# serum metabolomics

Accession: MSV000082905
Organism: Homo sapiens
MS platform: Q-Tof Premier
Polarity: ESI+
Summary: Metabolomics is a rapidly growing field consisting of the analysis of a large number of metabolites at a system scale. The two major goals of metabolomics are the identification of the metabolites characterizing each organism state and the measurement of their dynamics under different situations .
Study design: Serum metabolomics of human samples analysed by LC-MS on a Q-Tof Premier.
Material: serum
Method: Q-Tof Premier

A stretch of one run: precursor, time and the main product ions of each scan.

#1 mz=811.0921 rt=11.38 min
peak	ProductMz	Relative
1	86.097	20
2	125.000	22
3	146.981	45
4	184.073	999
5	185.075	107
6	625.514	100
7	626.521	118
8	627.519	80
9	628.516	53
10	651.523	97
11	652.538	89
12	749.505	67
13	750.516	36
14	751.507	79
15	752.520	84
16	775.505	40
17	775.541	46
18	776.525	71
19	786.598	227
20	787.598	239
21	808.581	349
22	809.584	376
23	811.084	21

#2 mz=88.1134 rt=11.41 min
peak	ProductMz	Relative
1	53.004	284
2	53.038	23
3	53.999	69
4	54.038	263
5	55.057	35
6	56.052	280
7	58.038	190
8	58.067	363
9	60.049	48
10	67.990	26
11	70.068	412
12	73.057	346
13	88.113	999

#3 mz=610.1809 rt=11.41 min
peak	ProductMz	Relative
1	73.048	36
2	147.064	36
3	221.085	214
4	266.999	287
5	281.051	258
6	326.964	93
7	355.069	999
8	371.100	21
9	400.986	146
10	415.028	72
11	575.508	45
12	577.119	20
13	610.183	495

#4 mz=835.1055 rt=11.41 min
peak	ProductMz	Relative
1	146.981	121
2	184.073	29
3	491.254	23
4	492.250	24
5	575.504	121
6	629.549	111
7	630.556	145
8	651.528	657
9	652.535	999
10	652.955	28
11	653.503	27
12	653.545	21
13	653.988	21
14	654.734	23
15	775.518	497
16	776.520	985
17	777.296	23
18	777.546	32
19	778.563	21
20	780.671	22
21	832.971	28

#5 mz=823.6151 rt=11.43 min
peak	ProductMz	Relative
1	146.983	22
2	184.073	247
3	185.078	19
4	618.542	22
5	618.570	8
6	639.533	15
7	640.535	122
8	641.514	27
9	651.537	53
10	652.529	21
11	763.495	6
12	764.524	107
13	775.530	43
14	776.535	10
15	805.565	8
16	812.609	178
17	813.613	33
18	813.641	6
19	814.638	10
20	823.612	999

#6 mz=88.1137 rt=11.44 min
peak	ProductMz	Relative
1	51.020	90
2	51.995	170
3	53.006	243
4	54.036	301
5	55.058	144
6	56.053	486
7	58.061	96
8	70.067	858
9	73.057	229
10	73.876	81
11	88.114	999

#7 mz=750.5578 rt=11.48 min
peak	ProductMz	Relative
1	59.056	8
2	88.114	262
3	116.148	11
4	175.146	26
5	184.069	115
6	185.081	37
7	369.361	149
8	370.363	48
9	381.343	39
10	690.560	78
11	750.564	999

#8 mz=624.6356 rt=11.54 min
peak	ProductMz	Relative
1	88.113	999
2	207.023	24
3	221.087	65
4	281.049	63
5	281.301	44
6	282.281	134
7	295.112	41
8	299.302	32
9	537.536	302
10	624.641	346

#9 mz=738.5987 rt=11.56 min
peak	ProductMz	Relative
1	71.091	21
2	95.087	38
3	133.102	28
4	135.119	46
5	147.119	56
6	161.131	42
7	175.146	35
8	203.175	41
9	219.136	30
10	233.224	31
11	243.212	42
12	257.228	40
13	271.241	20
14	273.256	34
15	287.270	21
16	288.274	21
17	317.209	73
18	335.224	87
19	353.230	31
20	367.330	95
21	369.350	999
22	369.380	43
23	370.345	87
24	370.365	24
25	371.181	24
26	372.744	24
27	630.592	41
28	685.519	108
29	703.550	153
30	704.944	22
31	738.590	34
32	738.609	34

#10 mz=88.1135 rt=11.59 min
peak	ProductMz	Relative
1	53.004	50
2	54.036	74
3	55.053	50
4	55.059	67
5	56.047	51
6	56.053	112
7	67.994	56
8	70.067	256
9	70.075	38
10	73.055	183
11	88.116	999

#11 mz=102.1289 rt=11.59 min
peak	ProductMz	Relative
1	53.005	26
2	56.052	21
3	57.072	66
4	58.068	611
5	58.899	32
6	60.084	934
7	61.044	32
8	72.083	68
9	74.099	224
10	102.129	999

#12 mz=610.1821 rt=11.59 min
peak	ProductMz	Relative
1	73.048	49
2	95.087	21
3	147.066	71
4	207.028	27
5	221.085	207
6	239.236	40
7	263.247	20
8	266.999	335
9	281.051	241
10	313.277	377
11	326.962	61
12	326.974	49
13	326.991	21
14	337.275	281
15	341.025	20
16	355.069	999
17	355.383	21
18	371.102	35
19	384.956	22
20	400.988	235
21	415.039	113
22	489.061	43
23	575.500	368
24	610.181	444

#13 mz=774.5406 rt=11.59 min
peak	ProductMz	Relative
1	120.967	8
2	164.011	19
3	176.977	11
4	184.073	80
5	185.078	6
6	221.090	9
7	307.300	15
8	369.341	13
9	369.357	35
10	414.283	7
11	463.211	8
12	463.223	23
13	490.355	5
14	501.354	12
15	611.542	10
16	633.530	110
17	651.539	22
18	731.497	225
19	732.134	6
20	774.540	999

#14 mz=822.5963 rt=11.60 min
peak	ProductMz	Relative
1	146.981	28
2	184.074	27
3	369.348	8
4	465.244	15
5	520.390	8
6	617.551	60
7	639.531	251
8	640.534	11
9	763.536	186
10	765.687	16
11	765.768	6
12	804.544	6
13	822.603	999

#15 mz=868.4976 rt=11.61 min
peak	ProductMz	Relative
1	175.134	68
2	184.071	88
3	277.212	91
4	283.024	92
5	288.976	82
6	305.981	999
7	307.693	72
8	335.338	75
9	652.316	70
10	685.495	54
11	685.549	206
12	686.466	72
13	728.561	92
14	751.563	479
15	752.595	75
16	768.624	76
17	769.555	57
18	770.564	76
19	783.514	77
20	808.469	117
21	808.492	58
22	808.602	97
23	809.499	58
24	809.538	852
25	809.593	58
26	810.584	156
27	811.942	78
28	865.803	121

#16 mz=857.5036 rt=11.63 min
peak	ProductMz	Relative
1	102.127	25
2	116.152	20
3	283.018	999
4	283.048	53
5	575.498	460
6	575.856	30
7	597.478	292
8	597.498	46
9	603.311	31
10	744.585	68
11	770.481	52
12	797.507	53
13	798.530	88

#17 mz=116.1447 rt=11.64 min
peak	ProductMz	Relative
1	58.068	351
2	72.083	119
3	74.099	999
4	86.098	30
5	116.145	790

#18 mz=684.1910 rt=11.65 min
peak	ProductMz	Relative
1	147.065	64
2	207.032	125
3	221.084	108
4	267.000	206
5	281.051	249
6	295.113	23
7	324.985	71
8	326.956	36
9	341.018	736
10	341.048	36
11	341.787	49
12	355.067	286
13	355.092	62
14	400.977	171
15	429.057	20
16	429.087	647
17	429.123	68
18	489.045	58
19	537.499	15
20	538.880	31
21	684.200	999

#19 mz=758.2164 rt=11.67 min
peak	ProductMz	Relative
1	73.048	21
2	147.065	62
3	184.075	61
4	207.032	67
5	221.083	131
6	223.066	12
7	225.036	10
8	265.019	14
9	266.998	56
10	281.051	521
11	282.888	13
12	295.102	32
13	299.061	32
14	326.950	15
15	326.971	50
16	341.017	327
17	355.069	152
18	369.130	19
19	371.179	19
20	389.214	16
21	400.990	28
22	415.035	176
23	429.087	251
24	430.091	13
25	475.000	30
26	503.109	280
27	699.482	17
28	758.224	999

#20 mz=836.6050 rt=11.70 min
peak	ProductMz	Relative
1	59.049	5
2	116.140	6
3	146.982	33
4	175.134	7
5	184.071	17
6	383.227	8
7	439.240	6
8	467.252	22
9	563.370	9
10	576.483	28
11	631.557	65
12	631.588	60
13	653.545	212
14	653.600	7
15	654.488	7
16	751.563	44
17	768.559	35
18	777.463	8
19	777.505	32
20	777.540	120
21	777.565	49
22	777.597	15
23	780.169	11
24	833.966	28
25	836.613	999

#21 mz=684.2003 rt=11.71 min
peak	ProductMz	Relative
1	147.067	176
2	207.032	135
3	221.087	213
4	223.058	35
5	265.030	113
6	266.995	217
7	281.048	123
8	295.105	40
9	324.985	127
10	324.998	28
11	340.991	29
12	341.018	999
13	355.070	375
14	400.980	46
15	400.999	46
16	429.089	799
17	489.041	51
18	517.381	70

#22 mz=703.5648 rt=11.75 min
peak	ProductMz	Relative
1	81.070	17
2	95.086	23
3	119.090	24
4	121.101	38
5	123.117	29
6	135.118	50
7	137.132	41
8	145.099	24
9	147.117	68
10	149.135	25
11	151.110	38
12	161.133	32
13	161.141	23
14	163.151	19
15	175.147	29
16	184.071	51
17	215.175	36
18	217.198	21
19	233.224	18
20	243.217	48
21	247.246	23
22	257.227	47
23	259.246	42
24	285.270	20
25	287.269	64
26	301.218	20
27	313.277	26
28	317.208	97
29	339.289	48
30	364.265	22
31	369.352	762
32	369.749	22
33	533.414	40
34	685.542	165
35	685.578	57
36	703.560	999

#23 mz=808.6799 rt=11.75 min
peak	ProductMz	Relative
1	88.114	742
2	89.024	24
3	89.118	16
4	102.128	17
5	184.072	139
6	184.088	46
7	335.227	15
8	369.348	49
9	625.522	180
10	625.558	21
11	723.531	91
12	749.469	173
13	749.513	69
14	808.689	999

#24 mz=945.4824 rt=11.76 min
peak	ProductMz	Relative
1	117.091	130
2	175.133	159
3	211.078	87
4	221.069	178
5	225.026	120
6	233.174	434
7	237.090	92
8	283.024	722
9	291.219	102
10	296.995	138
11	341.293	111
12	361.180	228
13	363.150	172
14	363.167	406
15	371.255	116
16	374.986	155
17	499.146	335
18	539.209	186
19	551.207	94
20	565.318	143
21	581.220	241
22	625.533	300
23	627.518	727
24	627.554	401
25	641.225	608
26	641.271	203
27	649.490	102
28	649.513	999
29	659.254	360
30	667.532	155
31	685.464	262
32	703.463	743
33	810.613	285
34	811.604	285
35	811.617	171
36	853.577	117

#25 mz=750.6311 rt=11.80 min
peak	ProductMz	Relative
1	88.114	68
2	147.116	37
3	161.129	45
4	175.148	36
5	189.165	21
6	243.213	39
7	245.219	24
8	301.218	40
9	369.351	999
10	669.554	26
11	669.575	21
12	669.637	21
13	732.631	74
14	750.640	706

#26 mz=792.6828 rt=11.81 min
peak	ProductMz	Relative
1	86.098	36
2	88.114	999
3	89.115	124
4	124.998	22
5	130.161	66
6	184.073	704
7	185.078	411
8	186.078	179
9	187.081	147
10	369.346	56
11	547.467	182

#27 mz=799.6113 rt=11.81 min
peak	ProductMz	Relative
1	146.980	60
2	184.075	458
3	185.076	41
4	524.399	20
5	605.556	88
6	626.637	22
7	627.523	121
8	627.542	135
9	628.548	28
10	751.510	172
11	751.545	136
12	751.584	36
13	752.551	24
14	781.529	25
15	788.619	999
16	789.305	25
17	789.321	31
18	789.613	218
19	789.650	35
20	789.756	28
21	793.019	25
22	799.623	92

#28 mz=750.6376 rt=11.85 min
peak	ProductMz	Relative
1	88.113	137
2	147.117	37
3	161.133	43
4	175.147	35
5	189.164	22
6	203.175	27
7	243.212	43
8	259.242	33
9	287.279	27
10	301.217	54
11	369.352	999
12	369.754	21
13	370.354	36
14	669.558	123
15	750.638	379

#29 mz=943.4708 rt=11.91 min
peak	ProductMz	Relative
1	185.007	70
2	211.024	63
3	223.027	96
4	225.041	67
5	265.079	83
6	286.993	167
7	287.126	76
8	336.955	131
9	341.301	308
10	361.168	619
11	363.186	100
12	372.986	158
13	390.996	68
14	497.186	103
15	523.217	70
16	523.283	123
17	537.192	136
18	549.316	120
19	563.326	194
20	577.219	65
21	579.223	95
22	582.213	74
23	589.354	75
24	603.181	66
25	627.531	170
26	639.247	999
27	657.236	128
28	657.284	79
29	659.213	463
30	683.435	114
31	683.473	164
32	701.456	438
33	701.478	256
34	807.621	163
35	931.491	78
36	931.526	168

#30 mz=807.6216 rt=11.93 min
peak	ProductMz	Relative
1	146.979	9
2	184.075	17
3	624.564	452
4	625.578	12
5	748.561	439
6	749.550	10
7	807.633	999

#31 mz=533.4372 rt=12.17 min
peak	ProductMz	Relative
1	102.126	58
2	133.083	99
3	278.166	191
4	330.225	208
5	533.439	999

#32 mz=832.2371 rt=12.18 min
peak	ProductMz	Relative
1	102.132	18
2	184.075	85
3	206.014	12
4	207.033	12
5	221.083	138
6	250.972	13
7	281.050	170
8	326.965	58
9	341.006	100
10	341.021	19
11	341.039	22
12	355.067	495
13	355.881	30
14	400.996	32
15	415.047	131
16	429.077	17
17	429.093	63
18	503.109	154
19	592.494	20
20	621.489	40
21	649.527	134
22	773.504	135
23	773.567	45
24	806.572	23
25	823.092	35
26	832.236	999

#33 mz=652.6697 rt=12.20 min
peak	ProductMz	Relative
1	88.114	999
2	89.047	20
3	281.293	27
4	282.281	61
5	299.309	37
6	310.312	73
7	327.336	42
8	355.068	112
9	565.566	297
10	652.670	556

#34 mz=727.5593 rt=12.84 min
peak	ProductMz	Relative
1	189.090	20
2	259.134	22
3	271.134	51
4	341.016	22
5	341.208	66
6	342.014	8
7	343.231	15
8	359.219	153
9	360.715	7
10	429.088	27
11	429.119	7
12	558.431	21
13	561.424	24
14	613.454	18
15	628.481	11
16	639.474	316
17	639.547	9
18	639.806	9
19	640.460	16
20	641.337	7
21	641.637	7
22	656.460	50
23	656.484	8
24	686.441	7
25	686.483	23
26	709.549	103
27	709.591	32
28	710.122	9
29	710.539	16
30	710.576	16
31	713.304	7
32	727.564	999

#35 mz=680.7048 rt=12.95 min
peak	ProductMz	Relative
1	88.113	999
2	309.326	33
3	310.312	117
4	327.334	78
5	369.339	20
6	383.133	38
7	414.280	21
8	439.207	94
9	495.263	183
10	495.289	25
11	495.728	26
12	551.318	171
13	551.349	67
14	593.600	315
15	593.627	41
16	607.392	182
17	607.429	42
18	662.658	34
19	663.429	44
20	663.459	287
21	664.470	27
22	680.703	680

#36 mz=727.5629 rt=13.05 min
peak	ProductMz	Relative
1	219.099	13
2	231.099	101
3	341.020	18
4	341.209	57
5	359.221	142
6	369.349	19
7	429.091	20
8	517.398	11
9	521.401	9
10	557.429	10
11	557.450	10
12	558.441	92
13	559.420	13
14	573.429	11
15	575.445	68
16	583.415	13
17	583.441	10
18	587.448	28
19	588.455	11
20	598.436	54
21	599.444	443
22	601.299	11
23	601.417	18
24	616.443	18
25	709.557	154
26	727.564	999

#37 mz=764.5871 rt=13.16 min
peak	ProductMz	Relative
1	102.129	839
2	259.242	24
3	369.346	89
4	396.850	17
5	413.254	21
6	514.834	19
7	608.464	21
8	646.568	32
9	718.590	23
10	764.586	999

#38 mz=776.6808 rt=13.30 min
peak	ProductMz	Relative
1	88.113	999
2	89.087	35
3	314.961	49
4	326.958	34
5	369.368	125

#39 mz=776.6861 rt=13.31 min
peak	ProductMz	Relative
1	88.113	999
2	89.047	53
3	102.126	26
4	133.089	22
5	355.072	28
6	369.356	115
7	384.787	22
8	413.260	76
9	432.876	23
10	582.793	27
11	759.508	31
12	776.682	166
13	776.697	94

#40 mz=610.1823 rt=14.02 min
peak	ProductMz	Relative
1	73.049	47
2	147.065	53
3	221.085	194
4	267.001	299
5	281.050	263
6	326.969	63
7	355.070	999
8	355.898	20
9	357.126	22
10	371.103	59
11	400.988	164
12	415.040	97
13	489.061	34
14	577.106	37
15	610.185	607
